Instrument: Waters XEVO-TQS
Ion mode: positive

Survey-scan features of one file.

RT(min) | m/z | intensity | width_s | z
6.68 | 658.387 | 4.3e7 | 18 | -
6.68 | 570.038 | 4.2e7 | 10 | -
6.68 | 658.131 | 4.2e7 | 16 | -
6.68 | 658.195 | 4.1e7 | 18 | -
6.68 | 658.259 | 4.1e7 | 18 | -
6.68 | 659.155 | 3.9e7 | 16 | -
6.68 | 570.102 | 3.6e7 | 10 | -
6.68 | 363.560 | 3.3e7 | 18 | -
6.68 | 279.489 | 3.3e7 | 33 | -
6.68 | 279.553 | 2.7e7 | 33 | -
6.68 | 363.688 | 2.4e7 | 16 | -
6.68 | 358.245 | 2.4e7 | 16 | -
6.68 | 363.624 | 2.3e7 | 16 | -
6.68 | 363.944 | 2.3e7 | 12 | -
6.68 | 364.008 | 2.2e7 | 14 | -
6.68 | 363.752 | 2.2e7 | 12 | -
6.68 | 280.001 | 2.1e7 | 20 | -
6.68 | 279.617 | 2.0e7 | 33 | -
6.68 | 279.745 | 2.0e7 | 22 | -
6.68 | 280.065 | 1.9e7 | 22 | -
6.68 | 279.809 | 1.8e7 | 22 | -
6.68 | 363.816 | 1.8e7 | 12 | -
6.68 | 280.129 | 1.7e7 | 27 | -
6.68 | 279.681 | 1.7e7 | 22 | -
6.68 | 279.873 | 1.5e7 | 22 | -
6.71 | 364.072 | 2.0e7 | 10 | -
6.71 | 363.880 | 2.0e7 | 12 | -
6.75 | 657.106 | 1.3e8 | 20 | -
6.78 | 570.166 | 3.0e7 | 14 | -
6.81 | 252.276 | 2.3e7 | 18 | -
6.85 | 251.891 | 3.0e7 | 20 | -
6.85 | 145.465 | 2.4e7 | 8 | -
6.88 | 145.144 | 1.3e8 | 53 | -
6.88 | 145.272 | 1.1e8 | 53 | -
6.88 | 145.336 | 8.6e7 | 45 | -
6.88 | 146.809 | 7.6e7 | 41 | -
6.88 | 146.873 | 7.3e7 | 43 | -
6.88 | 147.258 | 5.7e7 | 39 | -
6.88 | 146.553 | 5.3e7 | 39 | -
6.88 | 146.489 | 4.5e7 | 12 | -
6.88 | 251.955 | 3.4e7 | 18 | -
6.88 | 251.827 | 3.4e7 | 18 | -
6.88 | 252.083 | 3.3e7 | 18 | -
6.88 | 786.553 | 3.2e7 | 22 | -
6.88 | 786.617 | 2.9e7 | 22 | -
6.88 | 147.386 | 2.9e7 | 8 | -
6.88 | 251.699 | 2.7e7 | 18 | -
6.88 | 786.104 | 2.6e7 | 22 | -
6.88 | 786.745 | 2.6e7 | 20 | -
6.88 | 144.376 | 2.6e7 | 12 | -
6.88 | 251.635 | 2.5e7 | 18 | -
6.88 | 768.243 | 2.3e7 | 8 | -
6.88 | 786.873 | 2.2e7 | 12 | -
6.88 | 787.001 | 2.2e7 | 22 | -
6.88 | 787.193 | 2.2e7 | 22 | -
6.88 | 810.495 | 2.1e7 | 8 | -
6.88 | 768.307 | 1.8e7 | 8 | -
6.92 | 145.400 | 4.9e7 | 39 | -
6.98 | 495.644 | 1.3e8 | 8 | -
6.98 | 521.061 | 1.3e8 | 10 | -
6.98 | 499.806 | 1.3e8 | 10 | -
7.02 | 806.078 | 1.3e8 | 6 | -
7.02 | 806.014 | 1.3e8 | 6 | -
7.02 | 806.206 | 1.1e8 | 6 | -
7.02 | 806.398 | 9.4e7 | 10 | -
7.05 | 717.733 | 1.3e8 | 10 | -
7.05 | 144.760 | 1.3e8 | 53 | -
7.05 | 144.696 | 1.3e8 | 57 | -
7.05 | 144.632 | 1.3e8 | 47 | -
7.05 | 145.208 | 1.3e8 | 51 | -
7.05 | 144.568 | 1.2e8 | 45 | -
7.05 | 146.937 | 7.5e7 | 41 | -
7.09 | 145.080 | 1.3e8 | 53 | -
7.09 | 523.046 | 1.3e8 | 10 | -
7.09 | 147.001 | 7.5e7 | 43 | -
7.09 | 146.681 | 7.1e7 | 39 | -
7.09 | 147.130 | 7.1e7 | 41 | -
7.09 | 146.617 | 6.1e7 | 39 | -
7.12 | 144.504 | 9.6e7 | 45 | -
7.12 | 656.402 | 4.9e7 | 20 | -
7.26 | 363.304 | 1.3e8 | 24 | -
7.26 | 363.368 | 1.3e8 | 14 | -
7.26 | 363.432 | 1.2e8 | 14 | -
7.26 | 358.310 | 1.0e8 | 57 | -
7.26 | 363.496 | 9.5e7 | 12 | -
7.29 | 590.525 | 1.3e8 | 8 | -
7.29 | 502.367 | 1.3e8 | 10 | -
7.29 | 502.431 | 1.3e8 | 10 | -
7.29 | 502.495 | 1.3e8 | 10 | -
7.29 | 590.013 | 1.3e8 | 8 | -
7.29 | 658.515 | 4.8e7 | 14 | -
7.29 | 658.643 | 4.6e7 | 12 | -
7.29 | 658.259 | 4.6e7 | 12 | -
7.29 | 658.195 | 4.2e7 | 12 | -
7.29 | 658.003 | 4.1e7 | 10 | -
7.32 | 658.387 | 4.9e7 | 14 | -
7.32 | 658.579 | 4.8e7 | 14 | -
7.32 | 278.721 | 4.7e7 | 18 | -
7.32 | 658.451 | 4.5e7 | 14 | -
7.32 | 658.131 | 4.3e7 | 14 | -
7.36 | 657.234 | 5.7e7 | 20 | -
7.36 | 658.707 | 4.0e7 | 12 | -
7.39 | 768.948 | 5.3e7 | 10 | -
7.39 | 768.820 | 5.1e7 | 14 | -
7.43 | 716.836 | 5.9e7 | 8 | -
7.43 | 716.772 | 5.7e7 | 8 | -
7.46 | 672.407 | 8.1e7 | 14 | -
7.46 | 672.279 | 7.7e7 | 12 | -
7.46 | 672.087 | 7.7e7 | 8 | -
7.46 | 672.471 | 7.6e7 | 14 | -
7.46 | 672.599 | 7.0e7 | 12 | -
7.46 | 672.535 | 6.9e7 | 12 | -
7.46 | 672.023 | 6.1e7 | 8 | -
7.46 | 671.959 | 6.0e7 | 8 | -
7.46 | 672.727 | 5.5e7 | 10 | -
7.49 | 628.297 | 8.2e7 | 51 | -
7.49 | 628.489 | 8.1e7 | 20 | -
7.49 | 628.425 | 8.0e7 | 27 | -
7.49 | 628.361 | 7.8e7 | 27 | -
7.49 | 628.233 | 7.6e7 | 27 | -
7.49 | 628.617 | 7.4e7 | 16 | -
7.49 | 628.553 | 7.2e7 | 12 | -
7.49 | 628.041 | 6.9e7 | 27 | -
7.49 | 628.681 | 6.5e7 | 12 | -
7.49 | 627.977 | 6.3e7 | 27 | -
7.53 | 526.503 | 1.3e8 | 12 | -
7.53 | 526.567 | 1.3e8 | 12 | -
7.53 | 584.443 | 8.0e7 | 8 | -
7.53 | 584.315 | 7.5e7 | 8 | -
7.53 | 584.571 | 6.9e7 | 8 | -
7.53 | 584.251 | 6.9e7 | 8 | -
7.56 | 584.059 | 5.9e7 | 8 | -
7.63 | 415.101 | 1.2e8 | 8 | -
7.66 | 804.286 | 6.3e7 | 10 | -
7.70 | 848.330 | 5.9e7 | 16 | -
7.73 | 809.663 | 9.8e7 | 12 | -
7.73 | 809.727 | 9.2e7 | 12 | -
7.73 | 809.791 | 9.1e7 | 14 | -
7.77 | 279.105 | 7.0e7 | 39 | -
7.77 | 279.233 | 6.2e7 | 33 | -
7.83 | 655.186 | 1.3e8 | 18 | -
7.83 | 655.250 | 1.3e8 | 18 | -
7.83 | 655.314 | 1.3e8 | 12 | -
7.83 | 656.466 | 9.1e7 | 22 | -
7.83 | 656.402 | 8.8e7 | 18 | -
7.83 | 656.530 | 8.7e7 | 31 | -
7.83 | 656.338 | 7.5e7 | 16 | -
7.87 | 656.722 | 8.5e7 | 41 | -
7.87 | 656.850 | 7.9e7 | 29 | -
7.87 | 657.042 | 7.5e7 | 29 | -
7.87 | 657.170 | 6.9e7 | 22 | -
7.87 | 848.458 | 5.4e7 | 14 | -
7.94 | 657.234 | 6.0e7 | 20 | -
7.94 | 657.298 | 5.8e7 | 18 | -
7.97 | 768.115 | 1.3e8 | 71 | -
7.97 | 278.913 | 6.9e7 | 27 | -
7.97 | 278.849 | 6.6e7 | 33 | -
7.97 | 278.785 | 6.2e7 | 22 | -
8.00 | 278.977 | 6.7e7 | 33 | -
8.00 | 763.634 | 5.4e7 | 16 | -
8.04 | 657.106 | 7.3e7 | 27 | -
8.07 | 733.929 | 1.3e8 | 55 | -
8.07 | 763.442 | 8.7e7 | 33 | -
8.07 | 732.009 | 7.4e7 | 20 | -
8.07 | 358.310 | 6.2e7 | 33 | -
8.11 | 811.200 | 1.3e8 | 84 | -
8.11 | 735.658 | 1.3e8 | 47 | -
8.11 | 735.722 | 1.3e8 | 45 | -
8.11 | 762.994 | 1.3e8 | 47 | -
8.11 | 768.243 | 1.3e8 | 69 | -
8.11 | 768.627 | 1.3e8 | 67 | -
8.11 | 763.122 | 1.3e8 | 47 | -
8.11 | 763.058 | 1.3e8 | 47 | -
8.11 | 813.248 | 1.3e8 | 65 | -
8.11 | 813.120 | 1.3e8 | 65 | -
8.11 | 763.186 | 1.2e8 | 45 | -
8.11 | 735.786 | 1.2e8 | 43 | -
8.11 | 763.250 | 1.2e8 | 41 | -
8.11 | 735.850 | 1.1e8 | 43 | -
8.11 | 811.712 | 1.1e8 | 63 | -
8.11 | 811.840 | 1.1e8 | 63 | -
8.11 | 763.314 | 1.1e8 | 43 | -
8.11 | 735.914 | 1.1e8 | 39 | -
8.11 | 769.268 | 9.7e7 | 65 | -
8.11 | 735.978 | 9.5e7 | 35 | -
8.11 | 763.378 | 9.3e7 | 37 | -
8.11 | 736.042 | 9.2e7 | 35 | -
8.11 | 736.106 | 9.2e7 | 33 | -
8.11 | 813.696 | 9.1e7 | 51 | -
8.11 | 736.170 | 8.4e7 | 33 | -
8.11 | 732.073 | 7.7e7 | 27 | -
8.11 | 732.521 | 7.7e7 | 18 | -
8.11 | 732.585 | 7.4e7 | 20 | -
8.11 | 736.234 | 7.3e7 | 29 | -
8.11 | 763.570 | 7.0e7 | 24 | -
8.11 | 814.529 | 7.0e7 | 14 | -
8.11 | 736.298 | 7.0e7 | 24 | -
8.11 | 736.362 | 6.8e7 | 20 | -
8.11 | 732.649 | 6.7e7 | 12 | -
8.14 | 768.307 | 1.3e8 | 80 | -
